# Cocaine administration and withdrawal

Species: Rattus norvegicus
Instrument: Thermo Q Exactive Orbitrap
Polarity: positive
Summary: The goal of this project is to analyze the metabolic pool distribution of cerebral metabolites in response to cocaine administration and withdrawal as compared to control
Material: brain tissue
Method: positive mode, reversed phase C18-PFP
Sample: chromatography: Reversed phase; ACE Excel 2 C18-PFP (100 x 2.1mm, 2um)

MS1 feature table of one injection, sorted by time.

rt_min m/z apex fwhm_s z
3.98 533.4 2.2e5 2 -
4.00 220.0 2.5e5 2 1
4.02 96.1 3.4e5 6 -
4.02 555.4 3.1e5 2 -
4.02 186.1 1.6e5 44 -
4.03 366.3 1.1e6 2 1
4.06 577.5 2.8e5 2 -
4.09 599.5 2.4e5 2 1
4.13 139.2 3.4e5 3 1
4.13 840.8 2.4e5 3 -
4.13 213.1 1.5e5 3 1
4.14 212.1 5.0e5 2 -
4.14 195.2 2.6e5 3 -
4.14 846.5 2.4e5 2 1
4.14 211.3 1.4e5 2 -
4.15 908.4 4.3e5 4 -
4.15 913.7 1.3e5 2 -
4.16 908.8 6.5e5 3 -
4.16 643.6 2.0e5 2 -
4.16 879.1 1.8e5 3 -
4.16 435.2 1.5e5 2 -
4.16 873.8 2.1e5 3 1
4.17 879.6 1.8e5 3 -
4.18 426.3 1.4e5 3 1
4.19 449.8 1.7e5 2 1
4.19 665.5 1.6e5 3 1
4.21 811.3 1.5e5 4 -
4.21 805.8 1.4e5 4 -
4.22 806.3 2.9e5 1 1
4.22 464.5 1.4e5 2 -
4.24 933.0 4.0e5 3 -
4.24 864.8 1.7e5 3 1
4.24 870.3 1.5e5 2 -
4.24 479.2 1.4e5 3 -
4.25 932.4 6.0e5 2 -
4.25 999.5 2.6e5 2 -
4.26 493.9 2.0e5 2 -
4.26 95.6 1.9e5 8 -
4.29 508.5 2.3e5 2 -
4.30 916.9 1.6e5 3 -
4.31 523.2 2.4e5 3 -
4.32 977.7 2.0e5 2 -
4.32 972.3 1.6e5 2 1
4.32 181.1 4.2e5 3 -
4.32 198.1 2.2e5 3 -
4.35 552.5 3.0e5 2 1
4.37 567.3 2.7e5 2 1
4.38 96.1 3.4e5 4 -
4.39 581.9 1.9e5 3 -
4.39 582.3 1.7e5 4 1
4.41 596.6 2.1e5 2 -
4.43 611.3 1.6e5 2 -
4.46 96.1 3.2e5 4 -
4.50 865.6 2.2e5 3 1
4.52 242.0 2.0e6 2 1
4.52 225.2 9.5e5 2 -
4.52 256.0 2.3e5 2 -
4.52 465.3 2.2e5 2 -
4.52 256.8 2.1e5 2 1
4.54 226.1 9.9e5 2 -
4.54 209.2 3.9e5 2 -
4.54 227.1 3.6e5 2 1
4.54 208.3 1.5e5 2 -
4.54 199.2 3.7e5 2 1
4.59 95.9 3.4e5 4 -
4.61 408.4 1.8e5 2 1
4.66 95.5 2.1e5 4 -
4.74 256.0 4.2e5 2 1
4.74 239.2 2.2e5 2 1
4.76 158.2 5.9e5 2 1
4.81 279.2 2.8e5 2 1
4.83 95.6 2.0e5 4 -
4.84 962.5 2.1e5 3 -
4.84 964.0 2.0e5 3 -
4.84 965.9 1.6e5 3 -
4.84 969.4 1.6e5 4 -
4.84 967.5 1.5e5 2 -
4.84 929.3 1.5e5 2 -
4.84 998.8 1.4e5 2 1
4.85 941.0 2.4e5 2 -
4.85 948.9 1.9e5 2 -
4.85 944.0 1.7e5 2 -
4.86 96.0 3.0e5 2 -
4.86 959.5 2.1e5 4 1
4.86 931.2 1.5e5 2 -
4.87 851.9 1.8e5 4 1
4.88 878.7 1.5e5 3 1
4.89 225.2 4.6e5 2 1
4.94 374.9 1.7e5 2 -
4.98 209.2 7.0e5 1 1
4.99 179.2 1.3e5 2 -
5.00 468.1 3.5e5 2 1
5.00 473.4 1.6e5 3 1
5.05 95.5 1.8e5 9 -
5.07 330.0 2.1e5 2 -
5.07 234.0 1.4e5 3 -
5.08 217.0 1.5e5 2 1
5.09 306.2 6.6e6 2 1
5.09 289.0 1.4e6 2 1
5.09 311.3 7.7e5 2 1
5.09 145.1 1.6e5 2 -
5.09 288.3 2.6e5 3 -
5.12 341.9 3.5e5 2 1
5.12 540.2 3.0e5 2 1
5.12 324.9 2.5e5 1 -
5.14 246.1 1.5e5 2 1
5.14 277.9 1.5e5 2 -
5.17 324.4 1.5e6 2 1
5.17 323.5 3.0e5 2 -
5.17 346.3 1.6e5 2 1
5.19 332.0 3.4e5 2 1
5.19 337.3 2.4e5 2 1
5.19 164.9 1.5e5 18 1
5.20 612.2 2.0e5 2 1
5.20 341.9 1.5e5 2 -
5.23 87.1 5.1e5 25 1
5.23 198.9 2.2e5 22 -
5.24 284.0 1.6e5 2 1
5.25 279.1 4.4e5 3 -
5.26 378.2 1.5e7 2 1
5.26 361.1 5.8e6 2 1
5.26 383.3 2.6e6 2 1
5.26 329.9 3.5e5 2 1
5.26 335.2 1.5e5 2 1
5.26 461.3 1.4e5 2 1
5.26 313.1 1.4e5 2 -
5.26 301.2 1.4e5 3 -
5.27 360.4 4.0e5 2 -
5.27 334.1 1.9e5 2 -
5.28 271.9 2.3e5 2 -
5.34 290.1 1.8e5 3 1
5.34 206.2 1.4e5 2 1
5.35 550.7 1.5e5 2 1
5.36 304.1 1.6e5 2 1
5.39 450.2 1.5e7 2 1
5.39 433.1 6.1e6 2 1
5.39 455.4 3.6e6 2 1
5.39 492.1 2.1e5 2 1
5.39 236.3 1.5e5 2 -
5.39 244.2 1.4e5 2 -
5.47 394.1 2.5e5 2 1
5.48 504.6 3.2e5 3 -
5.49 522.3 1.5e7 2 1
5.49 505.2 4.0e6 2 1
5.49 527.5 3.2e6 2 1
5.49 564.1 1.9e5 2 1
5.49 280.3 1.5e5 2 -
5.49 281.3 1.4e5 2 -
5.49 264.5 1.4e5 2 -
5.50 370.2 2.7e5 2 1
5.52 96.9 4.9e5 2 -
5.52 102.2 4.2e5 5 1
5.53 346.2 2.1e5 2 1
5.53 642.2 1.4e5 4 1
5.56 396.2 4.7e5 2 1
5.56 401.4 2.0e5 2 1
5.57 480.2 2.0e5 3 1
5.58 594.3 1.2e7 2 1
5.58 599.5 2.9e6 2 1
5.58 577.2 2.2e6 2 1
5.58 320.2 2.0e5 2 1
5.58 300.5 1.4e5 2 -
5.58 372.2 3.8e5 2 1
5.58 576.6 2.1e5 2 -
5.58 377.4 1.6e5 2 -
5.66 343.0 1.4e5 2 -
5.67 666.4 5.8e6 2 1
5.67 671.6 2.2e6 2 1
5.67 649.2 8.3e5 2 1
5.68 348.1 2.4e5 2 1
5.68 353.4 1.4e5 2 -
5.69 322.2 2.0e5 2 1
5.69 327.3 1.4e5 2 1
5.72 374.1 1.0e6 2 1
5.72 379.3 4.1e5 2 1
5.72 734.7 3.9e5 3 -
5.76 738.4 1.4e6 2 1
5.76 378.4 4.4e5 2 -
5.76 743.6 2.5e5 2 1
5.76 160.9 1.9e5 24 1
5.76 380.9 1.9e5 2 1
5.86 810.4 2.4e5 2 1
5.86 414.4 2.1e5 2 -
5.89 391.1 1.7e5 2 1
5.90 376.1 5.1e5 2 1
5.90 738.8 2.8e5 2 1
5.90 381.4 2.0e5 3 1
5.90 388.0 1.7e5 2 1
5.96 198.9 2.0e5 3 1
5.97 417.4 6.1e5 2 1
5.97 410.3 2.5e5 4 -
5.98 811.0 7.5e6 2 1
5.98 808.8 3.9e5 3 -
5.98 454.0 3.5e5 3 1
5.98 802.0 2.3e5 2 -
5.98 805.0 1.7e7 3 -
5.98 395.1 1.2e7 3 1
5.98 810.2 1.3e6 3 -
5.98 411.8 7.5e5 2 1
5.98 619.5 2.9e5 3 -
5.99 805.7 1.1e7 3 1
5.99 625.2 1.6e6 2 1
5.99 411.5 9.4e5 4 -
5.99 620.5 6.7e5 2 1
5.99 818.0 1.6e5 2 -
6.00 624.2 2.2e6 1 -
6.00 819.5 2.6e5 3 -
6.00 896.7 2.5e5 1 -
6.00 426.3 2.1e5 2 -
6.00 427.4 1.8e5 2 -
6.00 820.9 1.8e5 2 1
6.00 898.9 1.7e5 2 -
6.00 900.9 1.4e5 2 -
6.01 503.2 3.7e5 2 1
6.01 505.2 2.1e5 2 1
6.01 507.3 1.9e5 2 1
6.03 198.8 3.1e5 19 -
6.03 204.7 1.4e6 3 1
6.03 172.9 1.2e6 4 -
6.03 206.7 7.6e5 3 -
6.03 174.9 7.0e5 4 1
6.03 328.7 5.4e5 4 -
6.03 330.7 5.3e5 3 1
6.03 177.0 4.3e5 3 -
6.03 208.7 4.3e5 4 -
6.03 161.0 3.6e5 2 -
6.03 332.7 2.7e5 3 1
6.03 288.7 1.8e5 3 -
6.03 328.1 1.5e5 4 -
6.03 200.9 1.4e5 20 -
6.04 326.7 5.3e5 3 -
6.04 204.1 2.9e5 3 -
6.04 207.9 2.9e5 2 -
6.04 329.9 2.5e5 4 -
6.04 256.8 1.9e5 3 1
6.05 288.2 1.7e5 3 -
6.13 870.5 2.1e5 13 1
6.15 608.3 2.0e5 13 1
6.22 268.7 1.9e5 16 -
6.23 186.9 3.0e5 11 -
6.23 282.7 2.6e5 15 1
6.27 181.0 6.2e5 7 -
6.27 196.7 4.4e5 11 -
6.27 206.6 2.7e5 2 -
6.27 153.1 1.8e5 5 -
6.27 212.6 1.7e5 8 -
6.27 175.0 1.7e5 2 -
6.27 208.7 1.5e5 2 -
6.27 165.0 3.6e5 11 -
6.27 139.1 3.2e5 5 1
6.29 125.1 2.1e5 7 1
6.29 198.1 1.6e5 5 -
6.29 195.2 4.6e5 5 -
6.29 182.0 3.7e5 5 1
6.30 96.8 1.2e6 13 -
6.30 180.3 1.9e5 15 -
6.32 164.2 1.5e5 12 -
6.33 195.8 1.8e6 9 -
6.36 95.7 1.9e5 8 -
6.62 209.8 1.6e5 33 -
